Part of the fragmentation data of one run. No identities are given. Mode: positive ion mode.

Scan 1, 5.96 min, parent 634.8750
177.1087|100
621.4351|89
177.1173|65
155.1017|61
221.1380|61
146.0993|59
596.3672|45
626.9527|43
133.0931|39
89.0597|35

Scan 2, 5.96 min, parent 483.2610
114.0899|100
465.2961|41
154.0447|39
402.2936|31
210.1546|29
155.1354|28
100.1112|28
227.1721|28
279.2236|28
209.1709|27

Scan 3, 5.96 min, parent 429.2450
149.0235|100
297.0420|54
133.0902|33
193.0503|31
301.1574|29
353.0787|28
299.1459|23
329.0967|21
205.0618|20
349.0465|20

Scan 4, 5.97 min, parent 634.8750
133.0868|100
89.0580|43
618.4655|39
292.1917|33
100.1169|32
254.8217|31
381.1023|30
457.2536|30
489.3598|30
562.3828|29

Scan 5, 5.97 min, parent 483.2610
114.0906|100
324.7708|64
446.3579|53
465.2818|51
481.2661|51
114.0971|49
239.1124|48
227.1870|43
210.1479|42
342.2305|42

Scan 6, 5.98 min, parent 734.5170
734.5264|100
726.0272|5
716.4302|4
669.4823|4
662.4869|4
725.5169|3
725.9970|3
634.4828|3
726.5162|3
661.9791|3

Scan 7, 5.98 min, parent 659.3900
330.2077|100
331.2085|25
114.0929|12
651.4684|12
573.3500|9
636.9364|8
602.4460|7
642.3925|7
659.3915|7
614.5352|6

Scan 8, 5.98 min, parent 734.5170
734.5261|100
726.0198|11
725.5046|4
726.5264|3
570.4024|3
577.8334|3
725.5503|2
612.9434|2
549.9047|2
397.3284|2

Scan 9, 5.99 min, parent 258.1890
136.0388|100
212.2114|32
136.0459|29
223.1127|24
131.0861|21
241.1241|20
198.1035|19
170.1076|14
175.0707|14
189.0603|13

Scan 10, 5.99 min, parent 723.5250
723.5345|100
715.0302|12
714.5310|8
715.5327|7
658.4912|5
600.9725|3
228.1574|3
227.1759|3
657.9876|3
566.4345|2

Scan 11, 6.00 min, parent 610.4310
601.4481|100
610.4373|95
602.4479|80
510.3897|66
446.3552|60
228.1605|57
324.7603|53
446.8746|48
437.8440|46
538.9061|45

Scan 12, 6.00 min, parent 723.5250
715.0352|100
714.5353|81
715.5276|81
651.5131|58
715.0053|48
657.9846|35
660.4983|35
716.0210|35
651.0104|35
659.5067|34

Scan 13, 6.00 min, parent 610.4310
601.9501|100
538.4058|50
324.7564|48
602.9711|48
446.3600|41
437.8502|40
472.8610|36
431.8265|36
228.1591|35
114.0952|35

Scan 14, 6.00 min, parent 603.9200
465.8714|100
215.1276|91
594.9132|76
595.4434|75
563.2222|69
303.1907|68
229.1604|61
461.3020|59
583.4069|56
582.8973|55

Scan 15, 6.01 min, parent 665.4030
133.0865|100
221.1440|43
177.1115|40
89.0635|31
199.1247|26
102.0669|16
155.0975|13
221.1336|12
481.8750|12
134.0910|12

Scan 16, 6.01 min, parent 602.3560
215.1283|100
259.1540|21
303.1818|20
347.2101|12
567.3405|10
133.0873|8
216.1293|6
89.0615|6
391.2350|5
304.1902|5

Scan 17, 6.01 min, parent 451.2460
409.2833|100
133.0847|48
409.2992|27
405.2181|23
146.1042|18
134.0926|18
144.0779|16
177.1138|16
347.1740|14
433.2320|13

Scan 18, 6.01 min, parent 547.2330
185.1007|100
299.1993|90
333.7504|35
157.0607|32
529.2439|32
446.6610|29
448.2782|27
114.0953|26
281.1965|26
323.1284|25

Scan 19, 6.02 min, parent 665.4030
133.0856|100
221.1369|53
177.1134|50
133.0922|39
89.0597|37
155.1015|27
657.9909|24
177.1069|23
199.1256|12
155.0959|11

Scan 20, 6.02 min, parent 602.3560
215.1291|100
303.1805|21
259.1531|20
567.3340|11
347.2126|10
216.1335|9
133.0859|5
89.0639|4
347.1951|4

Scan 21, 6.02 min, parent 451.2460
409.2888|100
177.1098|24
405.2161|23
133.0865|23
89.0624|19
89.0668|16
289.1295|16
218.1068|14
347.1762|12
406.2202|12

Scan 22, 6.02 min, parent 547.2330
185.0991|100
325.2676|81
397.3011|74
529.2511|68
299.2017|57
465.8700|52
114.0988|51
185.1102|48
345.2204|45
186.0975|42

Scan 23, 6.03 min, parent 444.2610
133.0891|100
114.0920|93
210.1482|83
403.1956|65
114.0986|64
100.1142|62
276.7306|60
228.1615|56
132.1158|53
277.2422|53

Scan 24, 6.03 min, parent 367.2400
241.0873|100
327.1288|96
281.1484|51
59.0517|50
117.0983|35
299.1643|34
57.0394|29
193.1007|29
367.2372|29
327.1497|27

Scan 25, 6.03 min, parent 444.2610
124.0817|100
403.1990|89
324.7654|87
196.1719|85
331.2794|78
327.3008|77
444.2594|71
173.1410|70
114.0907|68
301.1772|66

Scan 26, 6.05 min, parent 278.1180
201.0468|100
264.1149|17
194.0989|11
236.1176|9
211.1141|8
221.0935|7
236.1308|6
263.1326|6
251.1425|5
264.1316|4

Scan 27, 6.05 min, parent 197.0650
154.0773|100
182.0733|67
153.0691|57
169.1005|34
152.0638|23
167.0848|21
183.0788|16
141.0698|16
128.0641|15
168.0909|8

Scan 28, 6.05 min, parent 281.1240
263.1437|100
220.1224|88
248.1174|53
220.1310|50
149.0246|47
221.1356|42
266.1359|39
235.1486|38
245.1332|38
233.0945|38

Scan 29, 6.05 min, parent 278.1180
201.0473|100
264.1160|18
236.1198|13
211.1135|10
251.1481|8
221.0936|7
263.1293|5
195.1134|4
195.1034|4
263.1695|4

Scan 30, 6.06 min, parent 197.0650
154.0778|100
153.0694|68
182.0741|64
169.1019|22
152.0601|16
141.0696|16
128.0633|13
152.0690|12
155.0827|10
165.0703|9

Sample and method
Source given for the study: cover crops
Study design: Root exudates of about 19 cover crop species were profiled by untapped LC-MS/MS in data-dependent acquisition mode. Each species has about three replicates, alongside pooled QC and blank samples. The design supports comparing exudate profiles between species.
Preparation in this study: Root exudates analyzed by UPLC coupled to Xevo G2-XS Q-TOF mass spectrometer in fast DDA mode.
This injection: material: root exudate
Data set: CoverCrop RootExudates LCMS/MS DDA
Repository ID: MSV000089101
